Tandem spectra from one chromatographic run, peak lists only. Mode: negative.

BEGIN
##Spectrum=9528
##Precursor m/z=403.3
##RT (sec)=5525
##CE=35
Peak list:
385.2 [999]
387.5 [649]
339.3 [332]
357.2 [248]
359.3 [167]
371.3 [79]
313.2 [78]
366.9 [60]
257.2 [57]
153.0 [52]
289.2 [44]
386.0 [42]
275.4 [37]
341.4 [29]
END

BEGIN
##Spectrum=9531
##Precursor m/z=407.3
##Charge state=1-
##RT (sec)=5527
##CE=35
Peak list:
389.4 [999]
343.5 [93]
END

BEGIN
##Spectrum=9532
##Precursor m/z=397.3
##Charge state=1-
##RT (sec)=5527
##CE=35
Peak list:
379.1 [999]
343.3 [926]
380.1 [283]
325.4 [178]
295.3 [155]
353.3 [100]
335.3 [79]
170.9 [69]
361.7 [56]
337.4 [52]
311.2 [48]
377.5 [45]
303.8 [42]
317.5 [26]
END

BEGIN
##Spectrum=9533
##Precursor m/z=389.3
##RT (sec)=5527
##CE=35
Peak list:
371.3 [999]
372.4 [105]
373.3 [97]
END

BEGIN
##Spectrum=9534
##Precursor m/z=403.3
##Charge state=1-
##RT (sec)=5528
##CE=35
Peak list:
385.3 [999]
387.3 [585]
339.4 [155]
357.2 [111]
359.2 [100]
386.0 [90]
375.2 [84]
313.5 [68]
152.8 [62]
311.1 [56]
332.1 [55]
338.0 [52]
195.4 [51]
356.2 [42]
END

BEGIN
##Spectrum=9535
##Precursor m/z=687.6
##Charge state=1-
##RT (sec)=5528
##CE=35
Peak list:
642.6 [999]
581.2 [296]
652.6 [115]
670.0 [106]
561.2 [74]
644.9 [59]
643.3 [46]
672.5 [41]
687.7 [40]
531.0 [30]
600.2 [29]
559.8 [28]
670.8 [28]
557.3 [26]
END

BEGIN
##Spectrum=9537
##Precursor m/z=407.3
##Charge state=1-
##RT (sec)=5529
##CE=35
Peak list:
389.4 [999]
343.4 [73]
329.3 [23]
361.0 [22]
END

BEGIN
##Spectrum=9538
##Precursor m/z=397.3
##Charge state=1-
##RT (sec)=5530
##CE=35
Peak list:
379.1 [999]
343.4 [960]
380.0 [522]
325.4 [363]
360.9 [157]
377.4 [138]
353.2 [130]
354.2 [67]
251.2 [59]
362.1 [58]
351.2 [56]
329.4 [56]
306.9 [53]
295.5 [51]
END

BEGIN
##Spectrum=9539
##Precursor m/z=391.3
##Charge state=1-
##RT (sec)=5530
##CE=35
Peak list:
345.4 [999]
373.3 [658]
327.4 [237]
344.8 [159]
337.1 [132]
375.5 [116]
374.6 [95]
329.2 [61]
346.9 [41]
241.2 [39]
355.2 [38]
171.3 [23]
316.9 [21]
341.1 [20]
END

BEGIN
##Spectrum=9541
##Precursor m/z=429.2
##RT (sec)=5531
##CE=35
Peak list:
411.5 [999]
339.4 [940]
410.7 [636]
341.3 [592]
393.0 [484]
385.1 [320]
409.1 [300]
357.2 [205]
323.2 [176]
321.3 [168]
412.7 [160]
281.3 [148]
231.2 [115]
327.4 [115]
END

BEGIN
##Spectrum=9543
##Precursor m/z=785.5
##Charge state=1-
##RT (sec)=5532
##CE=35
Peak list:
454.2 [999]
455.3 [455]
749.6 [181]
748.5 [119]
439.3 [40]
440.4 [32]
766.9 [29]
739.6 [20]
END

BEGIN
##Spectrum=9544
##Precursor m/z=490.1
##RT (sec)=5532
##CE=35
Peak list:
454.2 [999]
472.8 [41]
444.3 [37]
454.9 [27]
443.3 [25]
452.2 [21]
END

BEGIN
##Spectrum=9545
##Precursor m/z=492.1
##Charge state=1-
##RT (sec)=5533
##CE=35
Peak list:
456.3 [999]
454.3 [374]
455.3 [364]
453.7 [49]
473.5 [38]
475.0 [23]
445.4 [23]
END

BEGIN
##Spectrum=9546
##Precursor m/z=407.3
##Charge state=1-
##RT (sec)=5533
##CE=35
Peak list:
389.3 [999]
343.4 [71]
329.5 [33]
END

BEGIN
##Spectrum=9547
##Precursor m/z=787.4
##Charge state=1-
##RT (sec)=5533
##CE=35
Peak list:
456.3 [999]
457.3 [446]
751.6 [109]
455.2 [104]
454.2 [99]
750.5 [76]
749.5 [67]
441.3 [51]
748.5 [43]
769.6 [42]
741.8 [32]
768.7 [22]
740.7 [20]
END

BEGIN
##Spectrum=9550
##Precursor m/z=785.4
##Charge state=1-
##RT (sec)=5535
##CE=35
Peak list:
454.2 [999]
455.2 [412]
749.7 [195]
748.7 [83]
767.1 [37]
439.3 [27]
785.6 [21]
END

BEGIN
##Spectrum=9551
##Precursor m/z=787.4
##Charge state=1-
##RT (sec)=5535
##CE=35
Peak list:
456.2 [999]
457.3 [534]
455.3 [337]
751.6 [142]
749.5 [118]
769.1 [67]
748.6 [64]
454.1 [53]
763.8 [48]
770.4 [40]
442.3 [40]
711.1 [35]
750.5 [33]
609.4 [31]
END

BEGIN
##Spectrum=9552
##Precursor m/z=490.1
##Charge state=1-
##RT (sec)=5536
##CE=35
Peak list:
454.2 [999]
472.9 [95]
443.9 [62]
471.4 [44]
445.4 [44]
417.7 [33]
472.3 [32]
END

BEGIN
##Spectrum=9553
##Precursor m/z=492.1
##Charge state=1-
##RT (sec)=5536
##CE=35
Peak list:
456.4 [999]
454.2 [497]
455.3 [405]
475.1 [166]
474.2 [123]
473.4 [98]
445.5 [83]
447.6 [57]
491.8 [41]
419.4 [34]
449.6 [30]
433.2 [29]
343.2 [28]
448.3 [21]
END

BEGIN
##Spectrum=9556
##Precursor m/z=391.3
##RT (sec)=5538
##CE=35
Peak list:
345.2 [999]
373.2 [711]
327.3 [253]
337.2 [135]
375.4 [72]
374.3 [56]
221.1 [40]
349.1 [28]
293.2 [21]
371.9 [20]
END

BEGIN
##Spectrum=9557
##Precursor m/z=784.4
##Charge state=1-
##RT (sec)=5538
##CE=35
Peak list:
454.2 [999]
455.3 [302]
749.7 [168]
748.8 [83]
766.8 [75]
767.8 [71]
440.0 [69]
740.8 [41]
403.3 [23]
END

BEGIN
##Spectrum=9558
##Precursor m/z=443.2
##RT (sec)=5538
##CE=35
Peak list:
387.4 [999]
424.9 [560]
353.3 [401]
389.5 [258]
407.3 [252]
293.1 [248]
399.7 [233]
277.3 [147]
388.5 [142]
397.2 [135]
381.3 [130]
425.7 [89]
243.2 [87]
375.0 [86]
END

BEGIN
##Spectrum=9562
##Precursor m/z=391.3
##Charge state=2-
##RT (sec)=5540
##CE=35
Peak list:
345.2 [999]
373.3 [597]
327.3 [160]
337.3 [106]
375.3 [84]
347.1 [63]
374.5 [28]
346.0 [22]
END

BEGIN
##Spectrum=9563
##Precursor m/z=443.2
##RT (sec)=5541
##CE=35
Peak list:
387.4 [999]
407.4 [317]
353.4 [301]
389.3 [257]
335.3 [234]
425.4 [219]
424.5 [173]
293.2 [170]
388.6 [159]
396.9 [157]
370.8 [126]
426.2 [108]
399.2 [106]
243.2 [106]
END

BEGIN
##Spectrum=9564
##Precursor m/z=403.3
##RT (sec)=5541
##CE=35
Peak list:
385.3 [999]
387.5 [664]
339.4 [428]
369.3 [184]
357.1 [180]
273.2 [178]
368.0 [114]
341.9 [110]
358.2 [91]
347.1 [88]
323.3 [83]
149.0 [83]
313.0 [80]
295.3 [72]
END

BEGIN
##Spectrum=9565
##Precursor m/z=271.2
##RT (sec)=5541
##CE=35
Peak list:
253.2 [999]
225.2 [746]
227.1 [226]
235.3 [80]
243.2 [75]
229.3 [74]
197.2 [55]
211.1 [51]
228.0 [43]
241.4 [39]
199.2 [36]
251.1 [28]
END

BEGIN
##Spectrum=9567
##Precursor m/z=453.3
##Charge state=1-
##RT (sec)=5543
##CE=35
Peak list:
407.4 [999]
435.0 [57]
END

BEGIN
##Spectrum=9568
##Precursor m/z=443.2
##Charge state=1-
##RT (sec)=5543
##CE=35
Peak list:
387.5 [999]
425.4 [363]
389.4 [245]
353.4 [237]
293.2 [189]
399.3 [142]
337.4 [137]
424.3 [123]
355.3 [118]
381.2 [102]
397.4 [87]
374.9 [87]
407.4 [82]
443.0 [79]
END

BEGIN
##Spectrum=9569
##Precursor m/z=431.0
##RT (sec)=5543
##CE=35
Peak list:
413.2 [999]
281.1 [821]
169.0 [749]
412.4 [498]
414.8 [350]
257.0 [320]
411.3 [305]
339.4 [295]
358.3 [217]
377.3 [201]
373.0 [183]
357.2 [176]
322.4 [176]
395.2 [142]
END

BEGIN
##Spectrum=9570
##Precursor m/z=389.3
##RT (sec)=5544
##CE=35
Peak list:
371.3 [999]
372.3 [133]
373.4 [113]
343.4 [27]
END

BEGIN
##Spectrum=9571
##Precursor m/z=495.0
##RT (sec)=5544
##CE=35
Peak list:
431.0 [999]
477.4 [128]
456.4 [102]
458.2 [95]
476.4 [65]
459.2 [43]
479.5 [42]
451.2 [28]
449.2 [28]
427.0 [25]
END

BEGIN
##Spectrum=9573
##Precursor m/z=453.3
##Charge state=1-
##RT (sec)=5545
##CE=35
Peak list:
407.4 [999]
435.0 [54]
END

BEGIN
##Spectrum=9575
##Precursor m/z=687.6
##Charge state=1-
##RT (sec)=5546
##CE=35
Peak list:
641.8 [999]
669.5 [179]
670.5 [56]
671.9 [39]
325.2 [34]
643.3 [31]
630.3 [25]
622.9 [21]
END

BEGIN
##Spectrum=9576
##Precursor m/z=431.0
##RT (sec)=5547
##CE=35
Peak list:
412.6 [999]
413.5 [789]
281.0 [703]
169.1 [584]
342.3 [328]
387.4 [319]
386.6 [270]
343.9 [240]
339.0 [199]
394.3 [178]
340.2 [137]
341.2 [127]
389.2 [119]
371.4 [119]
END

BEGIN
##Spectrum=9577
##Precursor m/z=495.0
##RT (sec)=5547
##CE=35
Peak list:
431.1 [999]
456.3 [131]
458.4 [97]
476.4 [75]
477.1 [42]
459.3 [31]
479.3 [29]
448.8 [28]
477.7 [25]
END

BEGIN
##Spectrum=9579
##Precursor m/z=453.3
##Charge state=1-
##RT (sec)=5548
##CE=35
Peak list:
407.4 [999]
435.0 [70]
END

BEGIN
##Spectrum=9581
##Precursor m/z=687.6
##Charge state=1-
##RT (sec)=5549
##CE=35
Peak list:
641.7 [999]
669.4 [102]
449.3 [55]
607.4 [50]
651.2 [42]
670.6 [41]
623.4 [38]
644.0 [35]
601.5 [33]
687.6 [31]
671.4 [28]
667.0 [21]
403.4 [21]
END

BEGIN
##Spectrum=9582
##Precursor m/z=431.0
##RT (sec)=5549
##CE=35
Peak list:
413.0 [999]
281.0 [848]
412.4 [555]
168.9 [495]
411.1 [260]
339.4 [221]
384.7 [209]
219.0 [198]
415.2 [162]
340.4 [151]
341.4 [140]
403.4 [123]
357.3 [118]
324.1 [118]
END

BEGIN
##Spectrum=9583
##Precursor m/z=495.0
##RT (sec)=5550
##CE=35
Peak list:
431.1 [999]
477.3 [105]
456.3 [100]
458.3 [73]
476.4 [69]
457.2 [51]
459.3 [43]
494.8 [43]
479.4 [42]
450.6 [40]
END

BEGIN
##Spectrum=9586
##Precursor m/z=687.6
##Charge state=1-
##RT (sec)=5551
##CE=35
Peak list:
641.8 [999]
669.4 [97]
670.2 [52]
672.5 [32]
602.7 [27]
651.3 [23]
652.3 [23]
540.5 [22]
END

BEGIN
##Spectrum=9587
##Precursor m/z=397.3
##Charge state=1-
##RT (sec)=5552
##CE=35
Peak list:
379.0 [999]
343.4 [732]
379.9 [242]
325.4 [146]
353.4 [125]
249.3 [66]
362.1 [62]
275.3 [51]
359.1 [49]
355.2 [43]
335.6 [41]
333.4 [37]
284.2 [35]
337.1 [33]
END

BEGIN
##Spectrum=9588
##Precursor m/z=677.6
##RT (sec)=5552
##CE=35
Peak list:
659.8 [999]
659.0 [892]
631.2 [656]
641.3 [343]
677.8 [320]
544.2 [298]
660.6 [240]
595.2 [192]
669.8 [169]
413.5 [151]
613.0 [151]
639.7 [142]
611.0 [134]
376.9 [124]
END

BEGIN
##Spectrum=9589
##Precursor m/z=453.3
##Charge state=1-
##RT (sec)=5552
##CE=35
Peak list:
408.3 [999]
407.5 [120]
435.9 [87]
200.8 [22]
END

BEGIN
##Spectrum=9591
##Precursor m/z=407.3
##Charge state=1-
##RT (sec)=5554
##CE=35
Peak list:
389.4 [999]
343.3 [72]
END

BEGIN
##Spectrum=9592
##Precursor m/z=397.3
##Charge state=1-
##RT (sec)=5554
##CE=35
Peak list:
379.0 [999]
343.4 [878]
325.2 [299]
379.9 [213]
353.1 [200]
351.3 [194]
335.3 [133]
362.0 [126]
354.2 [114]
359.1 [110]
369.2 [103]
279.4 [103]
329.4 [98]
361.0 [92]
END

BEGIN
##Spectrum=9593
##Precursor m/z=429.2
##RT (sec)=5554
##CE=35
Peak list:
339.4 [999]
341.4 [893]
411.3 [679]
343.1 [537]
413.4 [461]
393.0 [291]
357.4 [287]
383.1 [285]
355.6 [253]
385.3 [241]
327.3 [170]
263.5 [134]
369.4 [131]
325.2 [112]
END

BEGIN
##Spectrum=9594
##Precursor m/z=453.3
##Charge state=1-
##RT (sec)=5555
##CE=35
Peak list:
408.4 [999]
407.4 [103]
435.8 [85]
200.8 [25]
END

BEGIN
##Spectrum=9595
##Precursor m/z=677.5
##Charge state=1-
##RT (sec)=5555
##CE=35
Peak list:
659.3 [999]
677.6 [283]
605.5 [212]
634.4 [176]
660.2 [170]
593.2 [140]
667.5 [139]
598.5 [138]
325.4 [137]
391.5 [137]
655.1 [136]
593.8 [127]
632.2 [119]
412.0 [119]
END

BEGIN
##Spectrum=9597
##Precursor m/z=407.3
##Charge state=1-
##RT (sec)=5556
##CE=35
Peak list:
389.3 [999]
343.4 [81]
END

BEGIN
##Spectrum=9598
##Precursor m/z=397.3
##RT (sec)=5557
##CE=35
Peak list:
379.0 [999]
343.3 [867]
380.0 [339]
353.4 [249]
377.3 [193]
325.3 [158]
335.4 [108]
210.8 [62]
145.2 [47]
355.3 [47]
313.3 [45]
194.7 [45]
301.4 [43]
359.1 [38]
END

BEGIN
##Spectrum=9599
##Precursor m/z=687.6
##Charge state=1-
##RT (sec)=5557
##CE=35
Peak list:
642.8 [999]
641.9 [425]
580.9 [262]
671.3 [165]
620.3 [159]
670.3 [149]
559.1 [97]
606.3 [80]
674.6 [71]
668.8 [63]
644.3 [54]
462.8 [53]
626.6 [49]
341.5 [43]
END

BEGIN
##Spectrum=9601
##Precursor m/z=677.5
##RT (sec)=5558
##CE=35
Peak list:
659.3 [999]
660.3 [801]
428.2 [343]
663.8 [310]
631.3 [287]
642.0 [245]
582.2 [241]
366.1 [230]
634.0 [225]
668.8 [190]
672.9 [186]
677.9 [178]
334.9 [168]
613.3 [167]
END

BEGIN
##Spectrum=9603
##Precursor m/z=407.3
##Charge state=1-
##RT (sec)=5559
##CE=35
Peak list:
389.4 [999]
343.4 [64]
329.4 [23]
END

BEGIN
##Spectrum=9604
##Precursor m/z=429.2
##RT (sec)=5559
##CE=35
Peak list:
411.2 [999]
339.3 [689]
385.4 [460]
341.3 [337]
325.5 [240]
413.1 [197]
343.4 [138]
383.2 [131]
367.5 [121]
414.2 [108]
263.1 [94]
323.2 [90]
371.1 [89]
412.2 [78]
END

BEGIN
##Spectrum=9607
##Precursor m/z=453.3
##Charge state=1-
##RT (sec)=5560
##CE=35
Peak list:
408.4 [999]
407.4 [100]
436.0 [58]
END

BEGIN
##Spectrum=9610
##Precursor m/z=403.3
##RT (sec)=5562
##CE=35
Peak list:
385.4 [999]
387.4 [928]
359.4 [418]
339.3 [350]
357.0 [348]
367.2 [142]
239.2 [117]
386.1 [117]
343.2 [110]
319.0 [108]
148.8 [73]
297.2 [59]
394.5 [59]
349.3 [54]
END

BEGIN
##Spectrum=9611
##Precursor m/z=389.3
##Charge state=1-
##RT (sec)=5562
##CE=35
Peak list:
345.2 [999]
373.5 [295]
327.5 [149]
372.8 [107]
337.2 [93]
374.5 [33]
347.2 [27]
375.4 [25]
346.4 [22]
END

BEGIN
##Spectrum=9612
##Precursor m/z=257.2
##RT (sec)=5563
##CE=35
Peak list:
239.1 [999]
211.3 [876]
213.1 [543]
241.4 [207]
195.0 [176]
220.7 [148]
185.0 [139]
229.4 [138]
167.2 [92]
184.2 [89]
257.3 [81]
240.1 [75]
173.0 [74]
98.9 [72]
END

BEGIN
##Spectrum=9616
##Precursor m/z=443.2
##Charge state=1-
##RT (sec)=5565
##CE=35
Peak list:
387.3 [999]
353.4 [287]
425.3 [284]
389.2 [254]
407.3 [189]
293.0 [175]
399.4 [159]
371.0 [116]
335.1 [95]
424.4 [93]
171.0 [88]
383.2 [76]
277.4 [74]
398.2 [73]
END

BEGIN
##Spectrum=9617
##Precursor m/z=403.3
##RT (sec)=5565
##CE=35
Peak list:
385.3 [999]
387.4 [726]
339.3 [333]
357.2 [159]
367.4 [90]
149.0 [80]
301.0 [74]
319.3 [67]
229.2 [66]
359.5 [54]
384.6 [49]
386.1 [48]
315.3 [38]
340.9 [37]
END

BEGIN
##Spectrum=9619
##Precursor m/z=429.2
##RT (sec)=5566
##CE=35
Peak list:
339.3 [999]
410.7 [781]
341.3 [725]
411.4 [584]
343.1 [346]
263.2 [305]
413.2 [221]
337.4 [160]
412.1 [159]
325.2 [131]
357.4 [129]
158.8 [125]
393.3 [120]
369.2 [116]
END

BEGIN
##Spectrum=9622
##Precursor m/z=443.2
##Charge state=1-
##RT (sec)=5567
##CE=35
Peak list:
387.3 [999]
293.1 [271]
389.5 [233]
353.5 [201]
407.3 [167]
399.1 [137]
337.3 [131]
424.7 [118]
425.6 [96]
277.2 [91]
335.4 [89]
339.3 [86]
388.5 [85]
383.2 [83]
END

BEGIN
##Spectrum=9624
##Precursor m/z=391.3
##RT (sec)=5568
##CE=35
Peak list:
345.2 [999]
373.3 [833]
327.4 [204]
337.3 [204]
374.1 [71]
291.3 [29]
317.0 [26]
333.4 [26]
355.3 [22]
271.5 [21]
371.1 [20]
END

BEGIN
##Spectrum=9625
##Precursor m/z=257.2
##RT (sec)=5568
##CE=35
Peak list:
239.1 [999]
211.2 [738]
213.1 [322]
195.1 [264]
241.0 [256]
240.2 [224]
223.1 [117]
198.6 [116]
214.8 [99]
177.2 [94]
222.0 [68]
257.2 [62]
237.3 [61]
188.8 [51]
END

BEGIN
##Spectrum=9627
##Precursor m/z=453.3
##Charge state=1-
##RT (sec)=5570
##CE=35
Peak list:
407.4 [999]
435.1 [40]
END

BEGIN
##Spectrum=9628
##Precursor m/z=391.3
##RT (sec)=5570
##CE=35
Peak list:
345.3 [999]
373.4 [518]
327.3 [188]
337.4 [81]
374.3 [62]
331.4 [35]
375.1 [31]
375.9 [28]
371.9 [25]
333.3 [23]
END

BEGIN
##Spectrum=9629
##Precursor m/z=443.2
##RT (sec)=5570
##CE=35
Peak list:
387.4 [999]
389.4 [457]
425.3 [237]
353.4 [211]
293.1 [181]
339.3 [177]
335.4 [155]
407.3 [138]
399.5 [130]
424.6 [109]
337.3 [107]
340.3 [103]
388.3 [93]
415.3 [78]
END

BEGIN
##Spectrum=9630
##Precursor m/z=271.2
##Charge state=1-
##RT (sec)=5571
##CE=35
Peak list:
253.1 [999]
225.1 [905]
235.2 [177]
226.7 [135]
252.5 [123]
251.2 [83]
227.4 [62]
211.2 [58]
255.3 [48]
209.0 [43]
127.0 [39]
213.3 [38]
155.3 [38]
183.1 [37]
END

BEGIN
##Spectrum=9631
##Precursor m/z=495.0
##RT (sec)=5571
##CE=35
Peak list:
431.1 [999]
477.4 [104]
456.3 [102]
476.3 [68]
458.4 [62]
479.4 [39]
448.5 [25]
451.2 [24]
459.2 [22]
END

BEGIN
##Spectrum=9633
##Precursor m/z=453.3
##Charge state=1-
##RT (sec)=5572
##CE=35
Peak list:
407.4 [999]
435.0 [43]
END

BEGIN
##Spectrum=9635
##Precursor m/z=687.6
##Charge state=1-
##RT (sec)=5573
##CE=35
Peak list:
641.8 [999]
669.3 [85]
433.2 [40]
271.5 [35]
660.1 [34]
670.1 [33]
533.0 [32]
652.8 [23]
643.1 [23]
END

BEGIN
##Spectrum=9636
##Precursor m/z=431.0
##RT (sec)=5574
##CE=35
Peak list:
412.8 [999]
281.1 [607]
169.0 [504]
413.4 [301]
257.4 [218]
341.4 [159]
231.1 [159]
324.2 [126]
323.1 [124]
387.6 [120]
415.2 [104]
340.6 [100]
339.4 [97]
403.3 [80]
END

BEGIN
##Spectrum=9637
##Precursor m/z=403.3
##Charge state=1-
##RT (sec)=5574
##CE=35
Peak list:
387.3 [999]
385.2 [878]
339.4 [454]
386.3 [294]
149.0 [239]
357.1 [202]
360.6 [193]
367.2 [162]
134.9 [80]
217.1 [70]
153.0 [65]
303.5 [59]
359.4 [58]
233.2 [58]
END

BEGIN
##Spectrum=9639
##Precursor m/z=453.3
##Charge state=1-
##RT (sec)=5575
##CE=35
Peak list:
407.4 [999]
434.9 [55]
END

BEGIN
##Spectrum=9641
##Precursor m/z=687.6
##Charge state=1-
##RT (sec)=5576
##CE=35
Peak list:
641.7 [999]
669.3 [72]
432.8 [51]
678.7 [40]
672.1 [38]
670.4 [33]
671.2 [26]
622.7 [20]
END

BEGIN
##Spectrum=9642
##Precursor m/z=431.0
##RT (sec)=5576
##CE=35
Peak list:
413.2 [999]
281.0 [551]
169.0 [453]
257.2 [217]
340.4 [180]
339.4 [144]
386.3 [143]
333.2 [135]
387.5 [106]
350.2 [103]
359.1 [100]
299.3 [96]
326.5 [85]
384.5 [64]
END

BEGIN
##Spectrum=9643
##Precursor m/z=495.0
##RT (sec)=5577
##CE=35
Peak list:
431.1 [999]
456.2 [125]
458.4 [65]
477.4 [64]
476.3 [63]
485.6 [39]
457.2 [39]
451.4 [37]
459.4 [23]
479.1 [22]
END

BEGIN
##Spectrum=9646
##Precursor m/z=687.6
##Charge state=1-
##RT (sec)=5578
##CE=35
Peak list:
641.7 [999]
669.2 [142]
671.2 [120]
643.3 [94]
325.4 [49]
434.2 [45]
587.5 [45]
517.2 [43]
610.8 [36]
415.9 [34]
487.7 [33]
585.5 [31]
375.6 [28]
651.4 [21]
END

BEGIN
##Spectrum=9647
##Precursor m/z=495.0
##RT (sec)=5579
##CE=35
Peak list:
431.1 [999]
456.3 [114]
458.2 [80]
477.5 [75]
476.3 [55]
479.3 [27]
433.6 [24]
457.3 [24]
END

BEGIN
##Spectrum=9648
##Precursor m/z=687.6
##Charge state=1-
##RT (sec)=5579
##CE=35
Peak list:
642.8 [999]
641.9 [216]
670.1 [126]
644.5 [122]
581.3 [115]
670.9 [92]
656.2 [92]
353.4 [64]
666.6 [61]
380.9 [44]
410.4 [43]
608.4 [42]
680.3 [39]
294.4 [38]
END

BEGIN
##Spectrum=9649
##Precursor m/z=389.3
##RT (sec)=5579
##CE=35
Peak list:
371.3 [999]
373.4 [149]
372.4 [123]
343.3 [34]
END

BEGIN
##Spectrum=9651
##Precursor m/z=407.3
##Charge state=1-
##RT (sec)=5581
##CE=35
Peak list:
389.4 [999]
343.4 [80]
329.3 [23]
END

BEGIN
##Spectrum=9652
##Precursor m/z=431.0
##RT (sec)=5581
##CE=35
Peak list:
412.9 [999]
412.1 [478]
169.0 [404]
340.3 [225]
281.0 [185]
339.2 [164]
341.6 [140]
395.3 [127]
326.3 [117]
257.2 [104]
386.5 [99]
410.9 [96]
323.7 [73]
342.4 [60]
END

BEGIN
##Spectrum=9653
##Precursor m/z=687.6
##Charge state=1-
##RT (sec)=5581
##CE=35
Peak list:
642.8 [999]
581.2 [279]
670.4 [161]
671.1 [124]
652.8 [113]
669.6 [92]
534.0 [75]
599.9 [70]
443.2 [49]
340.3 [43]
221.0 [42]
651.9 [38]
641.6 [34]
541.0 [30]
END

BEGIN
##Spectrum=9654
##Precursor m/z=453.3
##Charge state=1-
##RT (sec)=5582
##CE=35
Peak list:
408.4 [999]
436.1 [75]
201.0 [23]
END

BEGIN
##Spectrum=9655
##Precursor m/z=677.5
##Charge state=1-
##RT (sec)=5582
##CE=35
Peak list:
659.5 [999]
609.6 [356]
578.7 [330]
630.9 [298]
579.7 [221]
283.2 [173]
541.4 [171]
650.9 [171]
366.3 [160]
641.9 [140]
613.3 [138]
639.3 [128]
618.9 [122]
660.3 [111]
END

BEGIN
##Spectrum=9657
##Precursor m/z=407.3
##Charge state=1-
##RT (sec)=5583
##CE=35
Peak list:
389.3 [999]
343.4 [51]
329.3 [23]
END

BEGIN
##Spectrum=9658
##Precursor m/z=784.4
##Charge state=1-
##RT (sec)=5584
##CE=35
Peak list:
454.2 [999]
455.3 [447]
749.6 [264]
748.6 [116]
767.4 [60]
768.2 [51]
425.2 [50]
439.3 [34]
747.6 [32]
440.4 [31]
689.3 [26]
545.7 [21]
END

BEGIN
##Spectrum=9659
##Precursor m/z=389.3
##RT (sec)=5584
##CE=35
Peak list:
371.3 [999]
372.4 [147]
373.4 [145]
END

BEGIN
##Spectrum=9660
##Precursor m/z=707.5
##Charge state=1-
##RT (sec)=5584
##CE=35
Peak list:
279.4 [999]
277.3 [296]
690.0 [239]
689.2 [183]
699.1 [109]
639.4 [104]
687.1 [101]
447.4 [91]
445.4 [86]
671.2 [85]
415.7 [73]
575.1 [67]
611.5 [66]
688.4 [60]
END

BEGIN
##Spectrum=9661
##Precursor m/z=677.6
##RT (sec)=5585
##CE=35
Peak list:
659.3 [999]
660.6 [423]
677.7 [349]
613.2 [330]
631.4 [213]
635.1 [208]
633.6 [207]
609.3 [138]
605.3 [90]
343.2 [89]
493.8 [74]
437.1 [73]
559.9 [73]
651.1 [67]
END

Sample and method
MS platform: LTQ-FT (Thermo Fisher Scientific)
Sample: blank or medium control
Project: LC-MS analysis of parsley
